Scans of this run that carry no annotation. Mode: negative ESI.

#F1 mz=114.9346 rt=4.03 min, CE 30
strong (>30%): 114.935
medium (5-30%): 98.041

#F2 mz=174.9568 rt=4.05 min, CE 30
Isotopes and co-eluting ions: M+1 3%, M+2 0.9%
strong (>30%): 146.962
medium (5-30%): 44.998 118.967 174.957
weak (<5%): 112.048 130.059

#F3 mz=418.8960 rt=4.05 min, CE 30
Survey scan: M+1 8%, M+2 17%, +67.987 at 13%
strong (>30%): 174.956
medium (5-30%): 134.104 224.182 228.191

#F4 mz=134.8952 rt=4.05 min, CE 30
strong (>30%): 134.895
weak (<5%): 80.544

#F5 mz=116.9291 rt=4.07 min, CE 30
strong (>30%): 116.929
weak (<5%): 73.030 99.926

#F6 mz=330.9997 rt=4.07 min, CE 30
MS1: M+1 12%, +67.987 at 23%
strong (>30%): 61.714 120.479

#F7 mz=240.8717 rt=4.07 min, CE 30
strong (>30%): 240.872
medium (5-30%): 58.579 61.684 65.870 69.073 74.170 107.395 128.053 138.354 238.324

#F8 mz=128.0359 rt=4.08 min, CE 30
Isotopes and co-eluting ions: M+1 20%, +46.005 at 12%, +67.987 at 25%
strong (>30%): 128.036
medium (5-30%): 45.224 45.741

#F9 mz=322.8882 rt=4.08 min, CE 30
strong (>30%): 55.133 62.188 64.730 79.922 98.203 111.811 130.502 152.776 235.900 285.806

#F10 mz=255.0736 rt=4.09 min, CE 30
strong (>30%): 237.870 255.074
medium (5-30%): 66.891

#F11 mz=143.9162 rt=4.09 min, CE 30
strong (>30%): 99.926 143.917
medium (5-30%): 72.080 100.927

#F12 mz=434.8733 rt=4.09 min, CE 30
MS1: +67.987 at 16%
strong (>30%): 174.957
medium (5-30%): 85.602 130.447 420.382

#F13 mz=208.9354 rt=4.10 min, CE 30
strong (>30%): 69.261 76.882 116.335 144.496

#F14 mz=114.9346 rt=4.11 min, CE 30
strong (>30%): 114.935
medium (5-30%): 44.723 46.297 67.807 85.581 97.096
weak (<5%): 52.127 97.084

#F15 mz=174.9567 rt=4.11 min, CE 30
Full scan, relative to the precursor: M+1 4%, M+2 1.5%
strong (>30%): 146.962
medium (5-30%): 44.998 118.967 174.957
weak (<5%): 86.033 112.049 130.024 130.059

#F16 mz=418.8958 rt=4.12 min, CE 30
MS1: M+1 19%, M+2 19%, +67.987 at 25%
strong (>30%): 174.957
medium (5-30%): 101.030 131.908 134.076 172.074

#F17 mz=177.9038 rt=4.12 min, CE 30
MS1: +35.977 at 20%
strong (>30%): 51.093 63.379 86.018 97.794 177.904

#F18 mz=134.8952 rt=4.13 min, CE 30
strong (>30%): 134.895
medium (5-30%): 134.048
weak (<5%): 134.867 135.032 135.045

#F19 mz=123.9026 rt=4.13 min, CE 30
strong (>30%): 123.903
medium (5-30%): 82.064 94.031

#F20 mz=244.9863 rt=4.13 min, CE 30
strong (>30%): 60.626 111.343 151.262 180.989

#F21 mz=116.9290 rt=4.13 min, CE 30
strong (>30%): 116.929
weak (<5%): 73.030 99.926

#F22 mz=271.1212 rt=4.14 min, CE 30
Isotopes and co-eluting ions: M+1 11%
strong (>30%): 57.941 70.893 80.894 114.934 122.062 263.279 271.121
medium (5-30%): 54.934

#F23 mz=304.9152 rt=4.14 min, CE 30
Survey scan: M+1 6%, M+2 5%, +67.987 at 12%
strong (>30%): 146.962 174.957
weak (<5%): 156.989 174.937 265.724 297.904

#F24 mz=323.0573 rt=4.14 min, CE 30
strong (>30%): 323.059
medium (5-30%): 60.922 60.943 66.050 70.895 80.898 81.063 91.054 99.054 124.971 174.956 185.984 197.809 221.749 228.006 238.029 238.804 305.887

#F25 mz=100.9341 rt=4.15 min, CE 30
strong (>30%): 73.030 100.934
medium (5-30%): 43.936 57.035 59.014

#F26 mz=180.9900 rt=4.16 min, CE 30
strong (>30%): 56.830 75.415 85.029 126.873 145.587 180.991

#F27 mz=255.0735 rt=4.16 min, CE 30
strong (>30%): 221.174 237.870

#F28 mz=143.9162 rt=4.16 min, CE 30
strong (>30%): 99.926
medium (5-30%): 62.947 68.028 97.930 143.916

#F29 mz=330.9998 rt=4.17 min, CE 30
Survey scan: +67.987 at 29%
strong (>30%): 101.406 130.398 282.240 305.444

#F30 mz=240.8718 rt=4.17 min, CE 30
strong (>30%): 96.068 115.929 240.872

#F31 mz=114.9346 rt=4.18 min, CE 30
strong (>30%): 114.935
medium (5-30%): 50.105 51.113 65.728 85.337

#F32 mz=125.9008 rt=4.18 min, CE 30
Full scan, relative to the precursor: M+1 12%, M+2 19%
strong (>30%): 125.901
medium (5-30%): 59.513 59.602

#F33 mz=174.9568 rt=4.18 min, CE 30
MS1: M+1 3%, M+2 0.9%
strong (>30%): 146.962
medium (5-30%): 44.998 118.967 174.957
weak (<5%): 112.049 130.024 130.060

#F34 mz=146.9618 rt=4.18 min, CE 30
strong (>30%): 44.998 102.934 118.967
medium (5-30%): 70.400 87.756 111.481 121.749

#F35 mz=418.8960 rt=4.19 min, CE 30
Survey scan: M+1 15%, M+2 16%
strong (>30%): 174.957
medium (5-30%): 52.975 65.389 69.209 99.601 102.599 125.624

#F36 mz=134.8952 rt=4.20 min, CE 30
strong (>30%): 134.895
weak (<5%): 56.072

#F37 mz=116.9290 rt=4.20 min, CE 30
strong (>30%): 116.929
weak (<5%): 73.030 99.926

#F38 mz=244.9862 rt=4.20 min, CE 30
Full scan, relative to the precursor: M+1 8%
strong (>30%): 81.015 143.133 180.990 232.758

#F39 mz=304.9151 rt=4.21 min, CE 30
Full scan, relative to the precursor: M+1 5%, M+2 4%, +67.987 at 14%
strong (>30%): 146.962 174.957
weak (<5%): 91.041 248.924 255.139

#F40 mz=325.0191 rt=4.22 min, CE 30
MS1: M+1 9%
strong (>30%): 50.878 100.379 131.474

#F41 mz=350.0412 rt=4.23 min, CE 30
strong (>30%): 50.630 61.989 116.930 230.825

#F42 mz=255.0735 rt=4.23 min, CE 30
strong (>30%): 198.175

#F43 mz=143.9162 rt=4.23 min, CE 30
strong (>30%): 99.926 143.916
medium (5-30%): 60.004 140.115

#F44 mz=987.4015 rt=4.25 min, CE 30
strong (>30%): 225.665 380.463 403.521 675.015 721.038 739.203

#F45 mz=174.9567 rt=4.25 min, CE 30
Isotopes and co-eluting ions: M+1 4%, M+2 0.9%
strong (>30%): 146.962
medium (5-30%): 44.998 118.967 174.957
weak (<5%): 112.049 130.060

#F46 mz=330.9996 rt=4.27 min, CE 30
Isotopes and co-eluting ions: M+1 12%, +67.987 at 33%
strong (>30%): 74.473 109.254 127.244 145.734 174.835 216.090 225.595 226.080

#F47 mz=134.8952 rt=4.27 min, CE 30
strong (>30%): 134.895
medium (5-30%): 134.048
weak (<5%): 134.866 135.033 135.046

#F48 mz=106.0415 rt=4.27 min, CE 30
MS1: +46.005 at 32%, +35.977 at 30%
strong (>30%): 42.052 92.967 106.041

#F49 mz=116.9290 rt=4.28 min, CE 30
strong (>30%): 116.929
weak (<5%): 73.030 99.926

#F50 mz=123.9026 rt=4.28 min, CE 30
strong (>30%): 123.902
medium (5-30%): 40.935 42.910 94.030

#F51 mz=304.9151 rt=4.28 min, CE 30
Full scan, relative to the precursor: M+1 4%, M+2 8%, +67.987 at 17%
strong (>30%): 146.962 174.957
weak (<5%): 174.937 175.962 248.926

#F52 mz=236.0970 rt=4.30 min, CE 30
strong (>30%): 62.902 62.969 70.828 77.286

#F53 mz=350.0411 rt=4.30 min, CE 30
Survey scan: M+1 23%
strong (>30%): 54.648 59.033 60.054 63.176 66.831 67.116 113.320

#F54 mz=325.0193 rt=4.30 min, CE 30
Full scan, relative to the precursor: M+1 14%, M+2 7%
strong (>30%): 92.522 92.529 142.812 208.766

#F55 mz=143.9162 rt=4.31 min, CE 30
strong (>30%): 99.926 143.916
medium (5-30%): 44.437 45.358 62.879

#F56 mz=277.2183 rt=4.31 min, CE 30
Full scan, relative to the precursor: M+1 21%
strong (>30%): 277.220
medium (5-30%): 68.183 82.861 84.567 94.494 144.668 186.868

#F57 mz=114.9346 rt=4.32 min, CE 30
strong (>30%): 114.934
medium (5-30%): 44.541 88.853

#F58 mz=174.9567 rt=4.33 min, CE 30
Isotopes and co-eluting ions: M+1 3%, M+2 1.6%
strong (>30%): 146.962
medium (5-30%): 44.998 118.967 174.957
weak (<5%): 112.049 130.060 156.945

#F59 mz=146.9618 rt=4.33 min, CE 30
strong (>30%): 44.998 118.967
medium (5-30%): 47.902 99.928 102.934

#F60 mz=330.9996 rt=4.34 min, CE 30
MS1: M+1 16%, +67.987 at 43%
strong (>30%): 50.920 87.893 136.078 291.076 308.012

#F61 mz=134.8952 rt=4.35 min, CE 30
strong (>30%): 134.895
weak (<5%): 63.652 123.804

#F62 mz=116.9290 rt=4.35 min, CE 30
strong (>30%): 116.929
weak (<5%): 73.030 99.926

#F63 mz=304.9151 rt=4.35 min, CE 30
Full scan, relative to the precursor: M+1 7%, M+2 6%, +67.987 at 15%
strong (>30%): 174.957
medium (5-30%): 51.760 54.658 59.527 61.968 98.347 122.511 146.962 149.206

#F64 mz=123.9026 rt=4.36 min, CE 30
strong (>30%): 123.903
medium (5-30%): 48.820 50.327 52.860 72.062 97.316 121.319

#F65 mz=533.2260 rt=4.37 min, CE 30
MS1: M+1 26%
strong (>30%): 58.804 65.374 103.041 305.223 475.456

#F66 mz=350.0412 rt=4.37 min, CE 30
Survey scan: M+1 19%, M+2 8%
strong (>30%): 56.216 80.781 102.404 109.479 116.753 149.302 176.509

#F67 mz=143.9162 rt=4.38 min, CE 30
strong (>30%): 99.926
medium (5-30%): 40.049 143.916

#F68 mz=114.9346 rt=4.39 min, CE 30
strong (>30%): 114.935
medium (5-30%): 44.652 46.862 47.421 99.384 104.519

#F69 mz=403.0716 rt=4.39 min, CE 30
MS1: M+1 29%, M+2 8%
strong (>30%): 116.929
medium (5-30%): 73.596 298.975

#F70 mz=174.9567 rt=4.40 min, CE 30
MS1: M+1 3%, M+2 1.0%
strong (>30%): 146.962
medium (5-30%): 44.998 118.967 174.957
weak (<5%): 112.049 130.060 147.966

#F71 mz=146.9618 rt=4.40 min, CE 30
strong (>30%): 44.998 102.934 118.967
medium (5-30%): 43.137 45.680 56.844

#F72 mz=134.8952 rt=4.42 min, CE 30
strong (>30%): 134.895
weak (<5%): 92.026

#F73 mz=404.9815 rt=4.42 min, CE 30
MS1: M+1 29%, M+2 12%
strong (>30%): 95.034 114.928 282.324 291.853

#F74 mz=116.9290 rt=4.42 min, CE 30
strong (>30%): 116.929
weak (<5%): 73.030 99.926

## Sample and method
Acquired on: Thermo Orbitrap Exploris 120
Study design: Psychrophilic and thermophilic bacterial isolates from raw cow milk were re-inoculated into sterilized milk to profile their metabolites. The study asks how the two groups differ in metabolic signatures relevant to milk spoilage and safety. Each isolate has one run per ion mode.
Run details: material: sterilized milk culture; treatment: psychrophilic isolate inoculated, 6.5 C for 10 days; strain: isolate A40; method: negative ion mode; group: psychrophile
Dataset: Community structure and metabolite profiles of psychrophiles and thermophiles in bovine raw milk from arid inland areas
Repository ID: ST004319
